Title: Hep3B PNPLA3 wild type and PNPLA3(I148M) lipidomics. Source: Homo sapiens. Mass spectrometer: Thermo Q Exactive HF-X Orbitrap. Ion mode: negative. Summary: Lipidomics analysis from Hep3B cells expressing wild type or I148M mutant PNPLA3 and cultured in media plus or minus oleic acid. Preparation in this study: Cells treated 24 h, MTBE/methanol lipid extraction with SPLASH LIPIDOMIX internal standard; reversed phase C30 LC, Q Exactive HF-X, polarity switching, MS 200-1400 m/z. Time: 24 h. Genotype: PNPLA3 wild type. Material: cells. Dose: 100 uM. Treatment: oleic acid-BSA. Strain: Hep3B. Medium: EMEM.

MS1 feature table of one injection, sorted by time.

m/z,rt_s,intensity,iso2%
876.5815,864,7.7e4,-
1673.2492,865,1.3e5,-
1626.1669,865,1.0e5,-
884.5614,865,9.2e4,-
818.5886,865,2.7e5,-
214.4307,865,2.7e5,-
1594.1976,865,1.6e5,-
810.6019,865,8.5e4,-
1506.1459,866,1.8e5,-
1627.1671,866,1.7e5,-
1555.2142,866,1.6e5,-
825.6495,866,1.4e5,-
1644.2700,866,1.1e5,-
916.5692,866,1.1e5,-
302.8318,866,1.0e5,-
903.6030,866,8.3e4,-
329.2329,866,5.5e4,-
744.1860,867,2.4e5,-
750.5091,867,2.1e5,-
738.6710,867,1.9e5,-
1601.1518,867,1.8e5,-
828.5159,867,1.8e5,-
1622.2195,867,1.8e5,-
1138.7454,867,1.7e5,-
208.1518,867,1.1e5,-
745.9456,867,9.6e4,-
815.5588,867,8.9e4,-
739.6587,867,8.3e4,-
881.5332,868,2.0e5,-
1512.0963,868,1.9e5,-
832.6817,868,1.6e5,-
849.5978,868,1.5e5,-
746.5211,868,1.1e5,-
807.5578,868,9.0e4,-
852.6573,869,3.7e5,-
902.6015,869,3.2e5,-
214.4343,869,2.5e5,-
833.0422,869,1.4e5,-
942.4996,869,1.4e5,-
1600.1474,870,1.4e5,-
